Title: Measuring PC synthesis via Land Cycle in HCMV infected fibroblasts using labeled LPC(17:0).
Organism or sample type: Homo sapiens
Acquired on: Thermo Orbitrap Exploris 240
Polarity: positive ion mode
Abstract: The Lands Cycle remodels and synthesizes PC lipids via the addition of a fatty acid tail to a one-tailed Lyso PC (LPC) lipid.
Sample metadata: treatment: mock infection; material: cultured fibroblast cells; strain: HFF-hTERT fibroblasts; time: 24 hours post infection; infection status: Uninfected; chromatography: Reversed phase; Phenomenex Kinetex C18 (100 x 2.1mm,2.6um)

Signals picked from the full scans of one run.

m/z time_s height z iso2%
796.542 185 1.6e5 1 16
251.143 187 1.1e5 1 -
752.516 187 2.8e5 1 15
840.568 187 9.7e4 - -
446.305 187 7.8e4 1 -
486.212 188 3.6e5 - -
346.188 189 1.5e5 - -
367.167 190 7.4e4 1 -
487.216 192 9.4e4 - -
361.222 192 9.2e5 1 4
383.204 192 6.8e5 1 -
345.185 192 5.8e5 - -
708.490 192 3.3e5 - -
259.154 192 2.7e5 - -
357.147 192 1.5e5 1 -
795.710 192 6.5e4 - -
665.467 193 1.7e5 1 -
491.168 193 9.2e4 - -
877.139 193 7.0e4 - -
374.363 193 6.3e4 - -
1027.227 194 7.1e5 1 -
849.117 194 1.7e5 - -
848.631 195 1.1e5 - -
1029.233 195 1.5e5 - -
641.163 196 2.8e5 - -
870.297 197 6.6e5 - -
399.251 197 4.3e5 1 -
664.463 197 3.9e5 - -
620.437 197 3.8e5 1 8
1106.365 197 1.9e5 1 -
469.186 197 1.8e5 - -
462.343 197 1.7e5 - -
709.493 197 1.4e5 - -
856.281 197 1.4e5 1 -
619.181 197 1.4e5 1 -
872.304 197 1.1e5 - -
850.121 197 8.6e4 - -
851.116 199 8.3e4 - -
637.211 199 3.9e5 1 5
576.411 200 3.0e5 1 -
417.336 200 1.3e5 1 -
282.279 200 1.3e5 - -
720.301 200 6.4e4 1 -
642.167 202 9.9e4 1 -
532.384 206 2.1e5 1 -
468.309 206 1.7e5 1 -
1062.339 206 6.7e4 1 -
488.358 208 1.2e5 - -
349.181 209 7.1e4 - -
400.306 212 8.0e4 1 -
371.163 214 1.8e5 - -
334.251 219 1.1e5 1 42
876.136 219 1.5e5 - -
789.212 221 4.7e5 - -
769.175 221 2.7e5 - -
813.213 221 6.5e4 - -
807.132 222 3.5e5 1 19
790.215 223 9.3e4 - -
500.277 223 7.5e4 - -
859.146 224 2.3e5 - -
921.116 224 1.3e5 1 -
770.179 224 1.2e5 - -
856.281 224 1.1e5 1 -
853.129 225 1.8e5 - -
356.280 229 1.0e5 - -
860.149 230 1.1e5 - -
700.254 232 7.1e4 1 -
1043.159 234 7.8e4 - -
1214.313 236 5.8e5 1 -
299.277 236 1.6e5 - -
1219.269 236 1.5e5 - -
1217.324 236 7.6e4 - -
263.237 238 2.7e5 - -
288.922 238 1.4e5 - -
403.233 239 8.6e5 1 -
298.274 239 7.4e5 - -
425.215 239 5.3e5 - -
320.256 239 1.8e5 - -
854.132 239 1.1e5 - -
528.272 239 7.7e4 - -
284.331 240 9.3e4 - -
330.337 240 8.1e4 - -
891.229 240 7.0e4 2 -
494.324 241 3.6e5 1 7
1216.320 241 1.7e5 - -
623.355 241 9.0e4 - -
870.297 241 6.3e5 1 16
329.160 241 3.3e5 1 -
1220.272 241 1.2e5 - -
245.226 241 1.2e5 - -
273.097 241 6.6e4 - -
913.745 241 6.4e4 - -
302.305 245 1.9e5 - -
426.218 245 1.4e5 - -
591.430 246 6.5e4 - -
341.124 247 7.5e4 - -
504.353 250 2.4e5 1 -
722.505 250 8.4e4 - -
399.395 250 1.9e5 1 -
590.426 250 1.7e5 - -
678.479 250 1.2e5 1 -
404.364 250 1.2e5 - -
482.324 250 1.1e5 - -
547.260 250 6.8e4 - -
490.338 250 6.3e4 - -
618.400 251 2.3e5 1 -
522.319 251 1.5e5 1 -
1069.182 252 8.0e4 - -
1009.263 252 7.8e4 2 -
403.361 252 6.1e5 - -
634.453 252 1.5e5 1 -
1051.187 252 1.5e5 - -
1041.159 252 1.3e5 1 -
962.225 252 6.3e4 - -
385.274 253 2.0e5 - -
982.256 253 1.4e5 - -
1113.158 253 8.6e4 - -
986.209 253 3.1e5 - -
1045.171 253 1.5e5 1 27
712.195 253 8.6e4 - -
999.174 254 2.4e5 1 -
546.400 254 1.5e5 1 -
987.251 254 1.2e5 2 -
558.436 254 9.4e4 - -
1052.191 254 8.8e4 1 -
488.275 254 6.5e4 - -
1062.339 255 5.2e5 1 20
544.340 255 3.6e5 - -
527.296 255 2.1e5 - -
283.263 255 1.9e5 1 -
568.340 255 1.4e5 - -
1068.179 255 1.3e5 - -
1048.323 255 1.1e5 - -
339.289 255 8.5e4 - -
581.309 255 6.8e4 - -
296.258 255 6.3e4 - -
502.374 255 1.3e5 1 -
570.257 255 1.1e5 - -
496.421 255 6.7e4 - -
385.179 256 1.6e5 1 -
386.277 256 6.5e4 - -
520.340 257 1.8e5 1 -
545.343 257 1.3e5 - -
524.275 257 4.3e5 1 -
361.274 257 3.2e5 1 -
548.275 257 2.5e5 1 -
1411.311 257 1.4e5 1 -
1237.214 257 1.4e5 - -
1233.200 257 1.3e5 - -
372.347 257 9.4e4 - -
834.209 257 9.4e4 - -
988.254 257 7.7e4 - -
412.342 257 7.5e4 - -
987.212 257 6.9e4 - -
712.697 257 6.3e4 - -
401.346 257 6.2e4 - -
1406.356 258 5.4e5 1 38
828.250 258 4.7e5 1 -
1191.215 258 1.3e5 1 42
573.338 258 1.3e5 - -
732.547 258 1.0e5 - -
961.220 258 8.1e4 - -
504.298 258 6.8e4 - -
540.240 258 6.5e4 - -
912.344 258 6.4e4 - -
526.293 258 6.8e5 - -
1254.381 258 2.9e5 1 32
546.257 258 1.8e5 - -
332.235 258 1.1e5 - -
490.293 258 9.1e4 - -
1049.327 258 7.7e4 - -
1001.178 258 6.7e4 - -
1177.248 259 6.8e5 1 8
833.205 259 2.0e5 - -
466.293 259 1.5e5 - -
688.521 259 1.2e5 1 -
1238.217 259 8.9e4 - -
1243.230 259 8.5e4 1 -
1234.204 259 7.8e4 1 -
452.394 259 7.4e4 - -
250.214 259 7.2e4 - -
363.196 259 7.1e4 - -
553.273 260 1.0e5 - -
1260.220 260 9.7e4 - -
274.274 260 8.1e4 - -
520.395 260 7.8e4 - -
530.288 260 8.5e5 1 -
513.371 260 2.4e5 1 -
389.269 260 1.8e5 1 -
576.270 260 1.8e5 - -
616.463 260 7.2e4 - -
508.340 261 6.3e5 1 -
360.363 261 2.3e5 1 -
400.342 261 1.9e5 - -
529.312 261 1.4e5 - -
390.170 261 1.3e5 1 -
548.335 261 8.6e4 - -
597.338 261 7.5e4 - -
540.447 261 7.1e4 - -
644.494 262 1.7e5 1 -
372.159 262 1.7e5 - -
569.308 262 6.5e4 - -
572.335 263 4.1e5 - -
229.235 263 3.5e5 1 -
573.456 263 1.0e5 - -
577.273 263 7.2e4 - -
554.288 263 5.1e5 1 -
600.468 263 1.9e5 1 -
596.335 263 1.7e5 - -
679.258 263 6.8e4 - -
311.179 264 3.6e5 1 -
1083.271 264 8.0e4 2 -
557.445 264 6.9e4 - -
574.252 265 1.7e5 - -
518.288 265 7.4e4 - -
552.270 265 3.6e5 - -
428.374 265 2.0e5 1 -
808.718 265 1.1e5 2 -
399.358 265 1.0e5 - -
598.251 265 9.1e4 1 -
570.355 266 1.0e5 - -
274.094 267 2.2e5 - -
572.452 267 1.9e5 - -
556.442 267 1.8e5 - -
528.309 267 3.3e5 - -
549.416 267 7.2e4 2 -
575.255 267 7.0e4 - -
416.374 268 3.3e5 1 -
550.291 268 1.3e5 - -
808.216 269 1.5e5 - -
387.290 269 1.3e5 1 -
337.156 269 1.2e5 1 -
316.321 269 1.0e5 - -
536.335 269 1.3e5 1 -
1598.399 269 1.2e5 1 49
572.272 269 6.6e4 - -
468.389 270 1.5e5 1 -
494.288 270 7.4e4 - -
402.394 270 3.0e5 - -
416.295 270 1.6e5 1 -
446.421 270 1.2e5 - -
706.453 272 3.9e5 1 12
424.363 272 1.4e5 - -
711.408 272 1.1e5 1 -
691.461 272 6.7e4 - -
498.346 273 2.1e5 - -
512.416 273 1.9e5 1 -
454.293 273 1.7e5 1 -
426.358 273 1.6e5 - -
296.295 273 1.2e5 - -
476.275 273 9.2e4 - -
384.384 273 6.4e4 - -
556.304 274 2.5e5 1 -
254.248 274 6.9e4 - -
524.335 274 5.8e5 1 -
546.356 274 3.2e5 1 -
518.322 274 2.1e5 - -
580.361 274 1.5e5 1 -
598.351 274 1.4e5 1 -
690.458 274 1.3e5 - -
431.384 274 1.0e5 - -
403.398 274 8.7e4 - -
696.444 274 6.6e4 - -
828.250 275 7.2e5 1 14
504.309 275 4.1e5 - -
833.206 275 3.9e5 1 15
648.424 275 3.9e5 1 -
285.242 275 2.5e5 1 -
594.377 275 2.5e5 1 -
325.235 275 2.4e5 1 -
336.326 275 1.3e5 - -
501.371 275 1.3e5 - -
380.337 275 8.8e4 - -
502.353 275 8.1e4 - -
363.311 275 7.9e4 - -
528.410 275 7.7e4 - -
912.344 275 7.0e4 - -
343.212 275 2.5e5 - -
578.437 275 8.3e4 2 -
1367.285 276 5.6e5 1 34
269.138 277 1.2e5 - -
578.286 277 8.5e4 - -
444.332 277 1.5e5 1 -
363.289 277 1.4e5 1 -
251.047 277 1.1e5 - -
505.312 277 1.1e5 1 -
952.577 277 6.7e4 - -
308.295 277 6.5e4 - -
608.393 278 4.6e5 1 -
358.368 278 4.3e5 1 -
1554.372 278 4.2e5 1 -
339.289 278 3.2e5 - -
524.273 278 1.9e5 - -
365.194 278 1.6e5 - -
319.284 278 1.4e5 - -
904.237 278 1.4e5 2 -
482.405 278 1.3e5 1 -
321.240 278 1.1e5 - -
281.247 278 8.6e4 - -
344.215 278 7.3e4 - -
519.325 278 7.2e4 - -
702.537 278 6.9e4 - -
341.305 280 1.4e5 1 -
275.258 280 1.0e5 - -
658.510 280 7.5e4 1 -
623.317 280 2.7e5 - -
241.068 280 1.8e5 1 -
415.361 280 9.8e4 - -
340.293 280 8.1e4 - -
527.387 281 2.4e5 - -
438.379 281 2.2e5 1 -
601.335 281 1.9e5 1 -
688.442 281 6.6e4 1 -
480.309 282 6.2e5 1 -
620.392 282 2.1e5 1 -
1556.378 282 2.1e5 1 12
574.350 282 1.5e5 1 -
394.353 282 1.5e5 - -
377.326 282 1.1e5 - -
352.321 282 1.1e5 - -
1559.326 282 1.1e5 1 42
699.372 282 7.0e4 - -
583.324 282 4.3e5 1 8
414.358 282 3.3e5 - -
312.363 282 1.7e5 1 -
645.299 282 1.2e5 1 -
624.320 282 9.7e4 1 -
1020.292 283 3.8e5 1 -
622.408 283 3.2e5 - -
1025.247 283 1.7e5 1 20
882.224 283 1.0e5 2 -
606.377 283 8.3e4 1 -
607.458 284 1.1e5 2 -
652.419 284 9.2e4 - -
521.385 284 8.7e4 - -
576.268 284 6.4e4 - -
530.324 284 1.7e5 1 -
883.227 284 7.1e4 - -
532.304 285 2.4e5 1 -
1022.302 285 7.6e4 - -
550.350 286 7.0e5 1 7
634.408 286 3.5e5 1 -
570.458 286 1.4e5 - -
614.484 286 1.2e5 - -
314.342 286 1.0e5 - -
368.288 286 7.2e4 - -
531.289 286 6.3e4 - -
303.232 286 2.1e5 - -
552.267 286 1.4e5 - -
289.253 286 7.9e4 - -
473.400 286 6.8e4 - -
622.468 286 6.3e4 - -
432.396 287 3.8e5 - -
455.346 287 1.0e5 - -
372.290 287 7.8e4 - -
499.372 287 7.5e4 - -
477.358 287 7.3e4 2 -
552.306 287 7.0e4 1 -
508.304 287 4.2e5 1 -
530.286 287 2.3e5 - -
526.431 287 1.2e5 - -
1217.289 287 7.0e4 - -
636.424 288 4.3e5 - -
367.284 288 2.4e5 - -
474.396 288 1.9e5 1 -
1212.334 288 1.9e5 - -
636.478 288 1.4e5 - -
429.377 288 7.5e4 - -
237.221 289 6.5e4 - -
666.434 290 3.4e5 1 -
311.294 290 3.3e5 1 -
400.379 290 2.6e5 1 -
412.378 290 2.6e5 1 -
848.631 290 2.4e5 1 -
428.374 290 2.3e5 - -
613.424 290 2.2e5 - -
637.427 290 1.8e5 - -
1213.338 290 1.3e5 1 -
433.332 290 1.3e5 2 -
1746.414 290 1.2e5 1 56
548.371 290 1.2e5 - -
892.657 290 1.1e5 1 -
710.461 290 1.0e5 - -
325.159 290 8.4e4 - -
599.408 290 8.1e4 1 -
472.400 290 7.9e4 - -
350.327 290 7.8e4 - -
636.980 290 6.6e4 - -
663.442 291 2.4e5 - -
586.468 291 2.2e5 1 -
526.315 291 1.9e5 - -
978.747 291 1.3e5 - -
328.296 291 1.1e5 - -
350.278 291 8.4e4 - -
506.324 291 7.6e4 - -
540.306 291 7.2e4 - -
498.400 291 7.1e4 - -
548.296 291 6.8e4 - -
542.426 291 6.7e4 - -
281.267 291 6.7e4 - -
